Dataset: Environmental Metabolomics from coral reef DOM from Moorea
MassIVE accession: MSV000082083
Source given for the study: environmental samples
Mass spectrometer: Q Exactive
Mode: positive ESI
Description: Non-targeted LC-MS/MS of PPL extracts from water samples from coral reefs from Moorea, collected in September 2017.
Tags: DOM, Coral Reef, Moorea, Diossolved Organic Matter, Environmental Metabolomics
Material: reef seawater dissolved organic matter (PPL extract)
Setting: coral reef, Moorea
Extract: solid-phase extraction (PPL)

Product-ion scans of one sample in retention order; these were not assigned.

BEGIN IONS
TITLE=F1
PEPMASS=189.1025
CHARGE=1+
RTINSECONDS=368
83.0858 56
88.9528 20
91.0547 13
105.0701 39
108.0446 12
111.0807 34
117.0699 13
119.0861 30
120.0811 32
129.0701 34
131.0858 14
133.0651 13
133.1019 13
134.0608 15
139.0758 13
143.0859 39
145.1017 29
147.0812 39
147.0917 21
147.1172 31
148.0759 66
161.0603 12
161.0964 29
161.1077 134
171.0809 14
171.1179 31
172.0761 30
189.1031 999
END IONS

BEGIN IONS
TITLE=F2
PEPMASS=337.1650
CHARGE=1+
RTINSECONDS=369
93.0701 248
105.0701 237
107.0857 394
145.1018 239
149.0963 533
157.1016 291
159.1174 235
161.0964 232
171.1174 288
173.0966 286
185.1325 260
187.1123 244
199.1120 251
203.1069 266
213.1283 359
217.1227 313
227.1436 239
231.1383 321
245.1169 266
245.1540 230
255.1388 262
259.1330 354
273.1486 494
277.1171 380
291.1593 382
301.1438 400
319.1545 678
337.1644 999
END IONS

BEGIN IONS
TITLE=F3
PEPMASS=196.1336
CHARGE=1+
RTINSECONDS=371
150.0916 111
164.1074 110
178.1231 999
196.1336 843
END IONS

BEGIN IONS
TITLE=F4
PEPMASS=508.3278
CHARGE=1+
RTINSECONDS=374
89.0599 104
93.0701 36
110.0967 591
133.0862 69
177.1127 28
416.3163 37
434.3277 113
472.3069 161
490.3173 543
508.3284 999
END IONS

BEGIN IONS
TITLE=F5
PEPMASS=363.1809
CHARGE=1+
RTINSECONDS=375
93.0702 231
107.0859 228
109.0652 247
145.1012 202
157.1013 219
159.1172 209
171.1174 244
173.0968 203
185.1331 203
187.1118 212
192.1027 275
197.1333 215
199.1120 277
211.1117 204
243.1369 218
253.1595 207
257.1542 243
271.1377 287
271.1679 356
281.1534 235
289.1801 276
299.1283 212
299.1643 456
317.1389 287
317.1756 437
327.1592 399
345.1713 692
363.1811 999
END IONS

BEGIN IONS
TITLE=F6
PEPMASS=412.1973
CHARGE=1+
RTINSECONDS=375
157.1013 177
215.1074 147
225.1284 163
229.1225 216
241.1230 153
243.1382 198
257.1174 171
271.1336 310
285.1489 275
289.1442 217
299.1287 242
299.1649 146
303.1596 234
313.1436 339
313.1806 144
317.1391 370
331.1544 621
331.1907 168
335.1492 230
345.1343 310
349.1656 427
359.1492 614
359.1880 265
363.1450 423
377.1602 999
377.1984 180
395.1700 527
412.2003 178
END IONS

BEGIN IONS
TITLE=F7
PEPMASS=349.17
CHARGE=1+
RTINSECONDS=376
93.0701 168
98.0965 181
143.0856 158
150.0551 228
157.1021 174
171.1172 169
173.0969 166
183.1172 202
187.1122 184
199.1128 181
203.1071 157
211.1132 192
215.1075 197
225.1282 240
229.1226 163
239.1436 157
243.1382 258
257.1165 162
257.1535 207
267.1382 194
271.1334 216
285.1492 362
289.1442 159
303.1594 350
313.1439 314
331.1548 390
331.1904 179
349.1648 999
END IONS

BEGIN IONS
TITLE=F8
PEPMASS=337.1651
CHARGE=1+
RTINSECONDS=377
107.0856 228
109.0650 233
133.1012 223
157.1015 267
159.1171 259
161.0964 260
171.1177 288
173.0966 231
185.0966 259
185.1332 226
187.1121 272
189.0914 229
203.1070 234
213.1276 255
217.1230 282
231.1384 389
241.1234 249
245.1162 241
245.1543 300
255.1385 246
259.1331 320
273.1489 583
291.1592 371
292.0197 452
301.1440 399
319.1547 676
320.0146 351
337.1646 999
END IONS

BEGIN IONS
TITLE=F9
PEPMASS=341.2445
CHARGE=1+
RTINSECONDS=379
83.0494 334
93.0701 307
95.0493 475
97.0651 399
99.0442 302
105.0700 307
119.0858 405
121.1014 370
133.1015 413
149.0234 382
154.1231 999
157.1018 492
161.0965 342
171.1494 490
175.1131 385
177.0918 329
189.0914 321
203.1069 504
217.1234 440
231.1019 473
245.1171 418
259.1336 332
263.1281 426
277.1459 367
282.2069 452
291.1217 400
323.1485 332
324.1524 376
END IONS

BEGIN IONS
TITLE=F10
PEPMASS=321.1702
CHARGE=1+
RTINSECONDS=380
107.0857 211
119.0857 187
133.1013 211
145.1017 216
157.1013 244
159.1171 244
161.0967 183
171.1173 202
173.0966 256
175.1120 181
187.1123 236
201.0911 170
201.1269 189
203.1063 167
215.1074 220
229.1232 204
243.1001 168
243.1385 245
257.1164 164
257.1538 325
261.1122 172
261.1484 234
275.1286 183
275.1645 285
285.1489 346
303.1234 245
303.1594 556
321.1694 999
END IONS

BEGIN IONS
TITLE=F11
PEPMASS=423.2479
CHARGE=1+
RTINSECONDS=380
81.0701 43
93.0702 46
95.0495 43
95.0857 45
107.0861 47
109.0653 56
119.0860 59
123.0808 47
145.1020 44
147.0808 44
157.1021 48
159.1178 43
199.1124 43
201.0915 48
215.1082 58
225.1282 51
229.1233 52
241.1241 47
257.1180 45
285.1503 52
341.1760 75
345.1356 70
359.1872 46
387.1841 65
391.1410 49
405.1538 46
405.1973 71
423.2483 999
END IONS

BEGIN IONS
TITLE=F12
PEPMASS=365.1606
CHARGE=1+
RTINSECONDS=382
119.0859 192
133.1012 236
145.1018 185
157.1019 271
171.1172 195
173.0966 181
199.1115 238
203.1069 231
213.1281 259
217.1239 179
227.1074 243
241.1238 180
255.1369 199
259.1328 219
273.1497 214
283.1695 209
287.1283 248
287.1645 202
301.1436 260
301.1803 276
305.1389 187
319.1547 268
329.1385 223
329.1758 308
333.1355 181
347.1493 409
347.1874 332
365.1581 999
END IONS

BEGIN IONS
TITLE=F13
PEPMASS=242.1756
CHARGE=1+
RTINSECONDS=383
79.0546 49
81.0702 166
83.0858 71
91.0544 55
93.0700 64
95.0857 279
97.0650 76
105.0701 118
107.0856 58
109.0650 55
111.0807 43
119.0858 201
121.1014 88
123.0806 147
129.0701 44
133.1014 188
135.1170 98
137.1327 145
147.1171 95
161.1328 999
171.1172 230
179.1434 597
189.1277 384
207.1384 328
224.1652 59
225.1489 182
242.1754 194
END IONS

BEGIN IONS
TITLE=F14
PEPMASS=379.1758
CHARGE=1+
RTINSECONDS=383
95.0857 137
119.0859 158
157.1013 195
159.1174 145
171.1173 182
189.0916 142
199.1120 169
213.1272 154
223.1489 148
227.1062 173
241.1231 206
255.1372 207
269.1544 283
273.1485 148
283.1082 193
283.1362 170
287.1651 191
297.1486 258
301.1442 277
315.1302 153
315.1597 367
319.1548 170
333.1704 272
343.1542 272
347.1536 227
361.1651 551
362.1671 147
379.1750 999
END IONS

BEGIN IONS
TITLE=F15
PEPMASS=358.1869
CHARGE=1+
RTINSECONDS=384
89.0601 120
149.0238 999
149.0965 79
159.1172 78
178.1234 137
179.1074 70
196.1337 136
203.1077 96
207.0658 147
217.1229 86
221.1175 94
231.1022 83
231.1394 69
235.0972 71
235.1336 71
245.1178 130
263.1287 191
273.1132 74
277.1439 113
281.1386 138
291.1232 165
295.1550 121
305.1388 139
305.1747 105
309.1328 222
323.1497 366
323.1857 121
341.1611 144
END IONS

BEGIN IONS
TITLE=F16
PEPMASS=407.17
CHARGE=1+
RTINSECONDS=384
119.0859 150
133.1015 119
145.1015 150
147.0809 113
161.0963 121
171.1173 112
173.0968 117
187.1121 113
209.1330 150
213.1277 134
215.1073 112
241.1225 126
255.1385 141
269.1176 140
269.1542 150
283.1332 147
297.1494 127
311.1276 157
315.1599 140
325.1440 131
343.1545 176
343.1917 114
361.1653 131
371.1874 157
375.1463 126
389.1556 246
389.2037 162
407.1690 999
END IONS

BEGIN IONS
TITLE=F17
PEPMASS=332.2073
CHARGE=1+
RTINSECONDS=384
89.0599 525
91.0544 43
93.0701 179
121.0650 999
133.0862 372
147.0806 61
165.0914 433
177.1127 46
209.1176 169
315.1808 311
END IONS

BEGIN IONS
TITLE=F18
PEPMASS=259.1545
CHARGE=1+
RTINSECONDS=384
79.0546 86
81.0702 84
83.0858 182
93.0700 91
97.1014 729
107.0858 284
109.1015 49
111.0807 45
125.0964 999
135.0806 201
153.0913 173
157.1013 55
157.1223 50
171.1020 121
189.1126 394
203.1281 406
259.1542 410
END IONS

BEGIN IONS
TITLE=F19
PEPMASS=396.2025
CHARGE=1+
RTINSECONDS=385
157.1016 81
171.1173 90
223.1488 122
227.1084 81
229.1228 95
241.1230 113
251.1440 127
255.1383 164
269.1534 275
271.1698 92
283.1331 130
287.1647 202
297.1487 264
301.1438 178
315.1223 117
315.1595 424
319.1550 132
325.1428 87
329.1389 105
333.1700 369
343.1554 340
347.1496 128
361.1288 116
361.1656 999
361.2026 91
364.1394 85
379.1368 165
379.1762 456
END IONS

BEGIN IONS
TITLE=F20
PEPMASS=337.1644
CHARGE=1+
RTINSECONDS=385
95.0856 63
105.0699 71
107.0856 67
119.0859 88
135.0803 64
145.1014 106
157.1015 112
159.1172 65
171.1169 110
173.0966 85
185.1320 69
199.1125 68
203.1068 65
213.1277 83
217.1225 102
231.1379 105
241.1229 66
245.1181 62
245.1536 105
255.1386 65
259.1331 97
273.1490 149
291.1594 116
301.1438 92
301.1805 64
319.1540 207
319.1908 83
337.1637 999
END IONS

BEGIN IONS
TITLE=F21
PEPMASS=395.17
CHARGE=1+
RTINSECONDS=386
93.0700 212
107.0858 271
109.0649 222
119.0859 255
157.1011 244
171.1174 208
173.0966 243
183.1167 243
213.1275 206
225.1281 224
229.1232 238
243.1377 273
257.1175 273
271.1342 301
285.1487 293
299.1276 253
299.1640 232
303.1593 214
313.1440 279
317.1389 304
331.1552 354
335.1478 215
345.1346 212
349.1677 205
359.1864 209
377.1572 398
377.1984 230
395.1713 999
END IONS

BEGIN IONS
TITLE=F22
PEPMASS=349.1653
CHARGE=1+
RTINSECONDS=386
81.0703 133
93.0703 140
95.0859 141
143.0859 168
145.1016 198
147.0804 133
157.1015 191
159.0807 133
159.1173 157
171.1172 163
173.0968 143
183.1169 169
187.1119 161
197.1329 187
199.1115 135
203.1075 135
215.1068 142
239.1431 151
243.1386 221
257.1544 176
271.1336 186
285.1488 324
289.1439 146
303.1598 280
313.1436 219
331.1546 464
331.1907 171
349.1641 999
END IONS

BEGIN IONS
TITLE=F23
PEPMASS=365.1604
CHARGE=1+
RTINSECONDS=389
119.0857 204
121.0653 186
121.1012 172
123.0805 165
145.1014 205
157.1019 191
159.1175 172
171.1170 209
173.0967 183
175.1123 182
199.1117 210
213.1283 190
217.1232 188
227.1432 179
241.1232 255
255.1383 196
259.1334 177
283.1702 171
287.1284 244
301.1443 224
301.1798 203
305.1387 220
319.1546 228
329.1436 183
329.1728 222
347.1504 306
347.1836 293
365.1589 999
END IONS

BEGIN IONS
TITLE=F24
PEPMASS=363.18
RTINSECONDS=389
119.0857 233
145.1015 260
157.1010 296
161.0966 222
169.1017 208
171.1168 273
183.1167 251
211.1125 211
239.1438 213
243.1386 219
253.1592 213
257.1172 254
257.1548 280
267.1385 221
271.1335 241
271.1694 217
281.1537 273
285.1489 356
299.1273 214
299.1645 510
303.1598 245
315.0647 273
317.1391 238
317.1763 303
327.1599 367
345.1338 259
345.1710 568
363.1813 999
END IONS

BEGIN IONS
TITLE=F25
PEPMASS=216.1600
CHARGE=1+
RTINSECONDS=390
81.0701 87
93.0700 90
95.0856 41
97.0649 49
97.1013 75
107.0856 47
111.1169 56
121.1013 429
131.0857 45
138.1279 145
139.1119 372
149.0963 119
156.1386 99
166.1228 64
184.1334 999
END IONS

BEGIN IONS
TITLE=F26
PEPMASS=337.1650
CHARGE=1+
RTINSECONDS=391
107.0858 209
119.0858 229
121.1014 210
145.1015 334
157.1015 209
159.1172 229
171.1173 291
173.1324 202
175.1121 227
185.0966 189
185.1328 252
189.0911 212
203.1070 279
213.1285 244
217.1225 224
231.1028 218
231.1389 334
241.1234 218
245.1546 241
255.1396 257
259.1333 355
273.1491 506
291.1596 272
301.1437 280
305.1397 223
319.1546 516
319.1901 195
337.1643 999
END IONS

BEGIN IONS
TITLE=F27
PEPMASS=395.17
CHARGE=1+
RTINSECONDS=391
105.0701 606
119.0858 694
145.1014 645
157.1018 605
159.1167 710
161.0970 691
163.0755 581
173.0965 697
185.0966 583
211.1120 688
213.1278 611
215.1072 638
229.1225 609
243.1376 723
257.1169 739
257.1519 680
271.1330 867
285.1488 721
299.1278 776
303.1230 669
313.1435 853
317.1390 745
331.1545 846
349.1666 719
359.1476 999
359.1866 586
363.1448 633
377.1561 985
END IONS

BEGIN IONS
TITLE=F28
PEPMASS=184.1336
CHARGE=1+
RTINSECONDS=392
79.0545 152
81.0702 282
83.0495 81
86.0604 107
93.0701 417
95.0857 155
97.0650 156
97.1014 353
100.0758 165
107.0858 140
109.1014 48
111.1170 116
114.1280 77
121.1014 999
131.0857 78
138.1279 582
139.1120 503
142.0502 43
149.0965 173
156.1386 318
166.1225 91
167.1070 57
184.1337 797
END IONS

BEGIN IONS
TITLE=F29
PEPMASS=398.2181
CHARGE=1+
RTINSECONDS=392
101.0598 256
171.1170 114
173.0967 143
215.1075 159
217.1222 149
253.1591 179
255.1745 178
257.1184 117
257.1543 111
261.1123 227
271.1699 210
273.1851 143
285.1487 131
289.1431 135
299.1641 234
303.1228 135
303.1590 135
317.1387 160
317.1745 843
321.1702 118
335.1488 162
335.1859 123
345.1703 805
349.1286 159
363.1429 280
363.1809 999
381.1539 223
381.1921 327
END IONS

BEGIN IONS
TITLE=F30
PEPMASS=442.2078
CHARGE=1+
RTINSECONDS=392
87.0443 649
101.0599 564
117.0548 416
156.1388 319
173.0965 351
184.1336 375
210.1498 499
229.1228 334
269.1539 382
283.1331 480
287.1273 381
301.1434 453
315.1226 325
315.1591 389
329.1390 479
329.1751 356
343.1546 545
347.1501 629
361.1650 731
365.1603 444
375.1426 500
379.1763 554
389.1555 543
389.1975 314
393.1552 561
407.1663 999
424.1833 431
425.1832 409
END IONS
